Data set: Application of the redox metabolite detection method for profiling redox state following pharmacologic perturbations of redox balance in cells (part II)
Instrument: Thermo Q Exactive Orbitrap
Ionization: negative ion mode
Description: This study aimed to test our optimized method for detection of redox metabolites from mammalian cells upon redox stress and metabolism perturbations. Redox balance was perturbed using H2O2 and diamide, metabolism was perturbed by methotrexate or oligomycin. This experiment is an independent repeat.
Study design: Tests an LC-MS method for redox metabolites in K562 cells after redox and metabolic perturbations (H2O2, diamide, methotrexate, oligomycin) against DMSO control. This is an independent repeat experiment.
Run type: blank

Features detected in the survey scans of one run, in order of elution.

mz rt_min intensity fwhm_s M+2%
145.087 0.48 2.3e4 37 -
355.099 0.48 2.2e4 18 -
212.075 0.48 1.9e4 7 -
141.056 0.48 1.8e4 10 -
444.199 0.48 1.7e4 3 -
397.199 0.50 1.4e4 22 -
80.012 0.50 2.7e4 10 -
461.062 0.50 2.5e4 7 -
182.989 0.50 2.1e4 12 -
423.183 0.50 1.8e4 18 -
180.067 0.50 1.7e4 6 -
367.359 0.50 1.7e4 6 -
354.879 0.50 1.6e4 5 -
238.122 0.50 1.6e4 13 -
293.195 0.50 1.5e4 7 -
153.092 0.53 2.8e4 50 -
133.014 0.53 2.4e4 19 -
393.957 0.53 2.2e4 16 -
125.061 0.53 2.2e4 18 -
96.009 0.53 2.1e4 16 -
197.155 0.53 1.9e4 10 -
213.077 0.53 1.6e4 7 -
262.153 0.53 1.6e4 6 -
246.898 0.53 1.6e4 3 -
239.067 0.53 1.5e4 6 -
319.900 0.53 1.5e4 6 -
247.938 0.53 1.5e4 6 -
221.182 0.53 1.4e4 4 -
227.165 0.53 1.3e4 11 -
483.948 0.55 2.6e4 31 -
123.009 0.55 2.4e4 33 -
252.091 0.55 2.2e4 9 -
224.931 0.55 2.2e4 11 -
213.143 0.55 2.0e4 15 -
133.066 0.55 2.0e4 9 -
490.302 0.55 1.9e4 6 -
177.129 0.55 1.8e4 9 -
125.097 0.55 1.7e4 6 -
433.950 0.55 1.7e4 3 -
251.165 0.55 1.6e4 25 -
